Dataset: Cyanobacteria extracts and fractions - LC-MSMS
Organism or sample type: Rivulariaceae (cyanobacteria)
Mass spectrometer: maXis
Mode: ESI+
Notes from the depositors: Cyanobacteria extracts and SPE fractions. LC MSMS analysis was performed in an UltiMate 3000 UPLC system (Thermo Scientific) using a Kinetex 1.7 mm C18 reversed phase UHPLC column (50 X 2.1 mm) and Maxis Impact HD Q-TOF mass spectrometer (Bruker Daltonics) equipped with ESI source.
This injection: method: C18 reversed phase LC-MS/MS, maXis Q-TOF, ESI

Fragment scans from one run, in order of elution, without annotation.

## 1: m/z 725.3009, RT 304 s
121.074 15
123.053 15
183.118 14
367.128 22
381.148 13
453.171 15
467.184 23
553.224 25
639.261 19
725.302 100

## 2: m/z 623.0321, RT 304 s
331.943 11
393.964 20
413.970 12
415.966 11
455.982 17
475.990 18
477.985 29
540.004 86
558.016 27
623.031 100

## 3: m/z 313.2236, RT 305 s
136.946 11
154.921 11
207.012 22
223.045 12
225.024 100
226.023 16
265.000 11
283.020 14
299.052 15
313.224 18

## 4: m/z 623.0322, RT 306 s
331.943 10
393.964 21
413.970 11
415.966 13
455.982 17
475.989 18
477.986 35
540.004 85
558.015 27
623.032 100

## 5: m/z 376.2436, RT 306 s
93.035 5
98.943 5
107.981 100
108.984 5
109.977 5
111.086 4
135.089 8
137.037 5
139.084 6
376.243 12

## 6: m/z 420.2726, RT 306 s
95.054 10
107.981 100
121.072 8
161.110 8
245.207 9
251.108 11
263.222 16
306.226 8
402.255 9
420.270 10

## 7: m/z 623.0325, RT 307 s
331.942 11
393.964 21
413.970 13
415.966 14
455.982 17
475.990 21
477.985 35
540.004 89
558.015 31
623.032 100

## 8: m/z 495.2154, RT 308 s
195.042 31
237.093 22
281.085 85
282.089 11
323.135 58
324.139 11
367.127 35
409.177 36
453.167 12
495.215 100

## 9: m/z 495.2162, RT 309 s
195.042 40
237.091 29
281.086 100
282.090 14
323.135 51
324.138 9
367.128 32
409.177 38
453.170 12
495.216 79

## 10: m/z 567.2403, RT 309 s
195.042 20
209.059 25
281.087 39
295.103 48
309.118 40
367.126 21
381.144 26
395.159 48
481.198 24
567.238 100

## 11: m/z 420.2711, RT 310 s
81.036 16
95.054 18
107.982 100
109.071 11
133.075 15
245.208 12
306.229 13
402.261 16
418.216 10
420.272 25

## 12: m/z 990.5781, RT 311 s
381.204 26
466.263 40
537.299 27
750.419 49
751.423 23
790.451 100
791.453 49
849.484 20
934.543 47
935.545 30

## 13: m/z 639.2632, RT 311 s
195.043 11
209.058 7
281.086 34
295.102 22
367.127 33
381.143 26
453.167 19
467.185 18
553.225 20
639.263 100

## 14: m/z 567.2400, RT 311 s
195.043 11
209.060 36
281.087 24
295.101 70
296.108 12
381.143 53
395.156 13
467.181 17
481.198 30
567.241 100

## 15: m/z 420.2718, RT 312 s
95.053 11
107.980 100
121.074 10
133.073 11
147.094 8
152.925 7
165.105 9
245.210 12
263.224 14
402.262 10

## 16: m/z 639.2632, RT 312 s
195.043 20
209.059 13
281.085 59
295.103 27
367.127 46
381.144 45
453.169 23
467.184 24
553.225 21
639.264 100

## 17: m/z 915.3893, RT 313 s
281.084 4
367.132 5
453.164 3
467.183 9
471.182 6
553.221 14
557.222 6
639.272 5
643.246 4
915.388 100

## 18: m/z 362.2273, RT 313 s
83.056 4
107.054 9
107.981 100
109.976 5
111.051 4
143.118 4
225.050 4
248.087 4
249.097 5
362.228 50

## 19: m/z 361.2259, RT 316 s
83.053 2
107.981 31
121.071 2
188.897 3
194.884 2
249.097 3
339.176 3
357.180 3
359.207 2
361.225 100

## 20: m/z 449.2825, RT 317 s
107.981 2
171.038 1
199.071 2
215.066 2
218.058 2
254.232 1
330.911 1
337.155 1
358.198 1
449.284 100

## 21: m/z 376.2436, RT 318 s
73.010 11
91.023 7
107.981 100
109.979 7
324.976 11
341.007 8
342.987 9
359.019 10
360.021 7
376.240 10

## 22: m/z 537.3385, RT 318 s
200.929 6
282.265 6
284.998 8
356.063 6
359.010 6
390.885 5
457.142 5
534.459 8
535.473 12
537.338 100

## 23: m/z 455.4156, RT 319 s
100.080 14
135.090 3
145.108 9
275.262 3
293.271 2
328.310 28
329.314 4
420.379 3
437.406 3
455.416 100

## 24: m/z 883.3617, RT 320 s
101.029 7
281.085 5
367.125 10
453.166 19
539.207 24
540.208 5
625.242 11
626.248 6
797.324 9
883.360 100

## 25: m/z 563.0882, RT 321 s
139.047 1
286.996 1
355.103 1
361.018 1
400.980 2
408.354 1
418.992 4
545.077 2
560.129 3
563.087 100

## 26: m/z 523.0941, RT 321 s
149.020 20
167.032 33
223.047 39
225.026 67
359.017 30
400.978 66
401.980 34
418.989 100
419.990 32
420.991 21

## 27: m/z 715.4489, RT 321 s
155.082 13
183.117 20
223.152 33
251.112 15
337.156 41
397.148 12
421.223 10
479.265 18
713.333 26
715.448 100

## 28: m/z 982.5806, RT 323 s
282.168 13
367.225 14
466.260 21
537.301 13
750.418 27
774.454 100
775.457 45
849.487 15
934.542 37
935.542 18

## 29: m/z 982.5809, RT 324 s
282.168 17
367.225 16
466.262 28
537.302 16
750.422 31
774.454 100
775.458 42
849.489 15
934.543 38
935.544 19

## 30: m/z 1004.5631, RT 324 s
466.261 4
796.435 6
1001.048 42
1001.430 15
1001.555 51
1002.054 29
1002.433 11
1002.556 11
1003.061 6
1004.563 100

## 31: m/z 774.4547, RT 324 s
169.111 22
197.107 47
282.169 100
283.176 15
367.227 51
368.232 13
410.231 14
495.290 24
496.287 12
774.456 74

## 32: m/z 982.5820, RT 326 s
155.046 51
367.227 17
466.263 25
537.302 13
750.417 28
751.421 16
774.454 100
775.459 38
849.497 20
934.545 36

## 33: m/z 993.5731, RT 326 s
466.261 32
551.316 55
552.321 17
764.433 43
765.432 22
790.449 100
791.456 37
796.441 27
948.558 49
949.560 27

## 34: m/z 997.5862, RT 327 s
383.220 18
466.262 40
551.318 62
552.320 19
764.434 45
765.440 17
790.450 100
791.452 47
948.555 36
949.563 25

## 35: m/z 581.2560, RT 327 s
195.043 23
237.092 14
281.086 53
323.135 33
367.128 41
409.175 26
410.181 8
453.169 17
495.217 21
581.256 100

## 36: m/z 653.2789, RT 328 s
281.085 24
295.103 42
335.116 14
367.130 14
381.145 31
395.160 16
467.187 19
481.201 11
567.240 18
653.279 100

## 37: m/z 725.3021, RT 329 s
281.086 32
295.102 16
367.127 33
381.144 21
453.168 25
467.184 25
539.210 13
553.225 19
639.261 14
725.301 100

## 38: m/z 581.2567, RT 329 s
195.042 22
281.085 50
295.101 17
301.129 19
309.119 22
323.135 39
367.126 31
409.177 21
453.169 14
581.256 100

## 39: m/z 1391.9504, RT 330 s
223.151 100
263.186 32
569.381 23
587.393 29
619.422 39
637.430 20
651.449 24
669.458 21
687.470 25
705.479 54

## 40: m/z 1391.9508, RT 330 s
223.152 100
224.155 16
263.186 29
569.383 19
587.395 22
619.421 32
651.445 17
669.455 17
687.469 21
705.481 40

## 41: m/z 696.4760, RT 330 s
123.053 14
129.027 35
149.107 15
155.082 14
161.109 18
183.117 22
193.066 15
223.151 100
224.155 23
263.186 29

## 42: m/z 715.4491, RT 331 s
183.115 21
223.151 46
291.160 14
311.142 21
337.159 28
351.176 18
377.193 23
397.146 46
413.218 15
715.449 100

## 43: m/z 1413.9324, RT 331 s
223.149 6
263.186 2
615.389 2
709.453 5
727.463 6
728.470 4
1409.887 2
1410.895 5
1411.920 12
1413.933 100

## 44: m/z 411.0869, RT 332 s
149.020 2
207.012 3
214.013 2
223.021 8
224.012 7
225.025 5
227.023 3
232.028 4
299.047 3
411.087 100

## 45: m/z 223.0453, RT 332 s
150.999 6
169.012 8
190.980 72
191.980 14
192.977 7
207.013 94
208.014 12
208.992 100
209.993 13
210.990 8

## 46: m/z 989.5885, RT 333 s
282.167 20
381.242 21
466.262 31
537.300 17
750.418 33
788.470 100
789.475 46
849.487 17
934.542 42
935.543 21

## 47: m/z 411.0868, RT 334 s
214.015 8
223.020 38
224.016 23
225.024 20
227.023 8
232.026 10
233.021 6
315.032 9
358.969 8
411.087 100

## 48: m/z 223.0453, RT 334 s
150.998 6
169.011 8
190.980 72
191.980 10
196.954 5
207.013 85
208.014 12
208.992 100
209.993 14
210.990 7

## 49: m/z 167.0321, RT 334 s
73.011 6
84.925 31
93.003 5
124.058 6
132.986 58
133.987 14
149.022 11
151.000 100
152.002 10
167.034 7

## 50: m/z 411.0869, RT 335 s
223.019 12
224.015 6
225.024 6
232.027 4
233.022 2
241.008 2
297.018 3
299.050 2
315.030 2
411.087 100

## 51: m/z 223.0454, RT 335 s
73.010 6
150.999 8
169.012 13
190.981 75
191.983 11
196.955 6
207.013 80
208.014 11
208.992 100
209.993 13

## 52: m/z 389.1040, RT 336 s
149.020 9
167.032 10
207.013 24
223.046 42
225.025 100
226.026 17
227.020 9
281.038 13
299.049 36
300.049 7

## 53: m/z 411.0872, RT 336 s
136.947 3
215.999 2
223.020 5
225.028 3
227.021 3
232.025 4
310.929 2
378.252 3
408.300 5
411.086 100

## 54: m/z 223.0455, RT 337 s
73.011 9
132.986 5
190.980 83
191.982 12
192.977 6
207.014 93
208.014 10
208.993 100
209.992 15
210.991 12

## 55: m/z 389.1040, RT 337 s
107.981 9
149.020 11
167.032 10
207.013 25
223.046 41
225.025 100
226.026 17
227.021 10
281.037 13
299.049 37

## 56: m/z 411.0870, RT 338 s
136.946 4
188.995 3
223.019 4
225.028 4
226.033 4
341.198 3
353.191 5
371.193 3
380.267 5
411.087 100

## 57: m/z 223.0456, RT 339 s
84.925 15
150.998 16
169.010 11
190.980 93
191.981 10
207.013 79
208.013 14
208.994 100
209.992 20
210.992 9

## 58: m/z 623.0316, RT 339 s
331.943 8
393.963 15
413.971 11
455.982 15
475.990 14
477.985 26
540.004 73
541.008 9
558.015 25
623.032 100

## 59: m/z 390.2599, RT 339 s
107.981 21
167.032 10
207.013 24
223.046 34
224.047 11
225.025 100
226.026 22
227.022 13
281.038 12
299.049 32

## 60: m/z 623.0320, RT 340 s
331.944 13
393.964 19
413.972 12
415.966 12
455.983 18
475.990 22
477.986 35
540.004 87
558.015 27
623.032 100
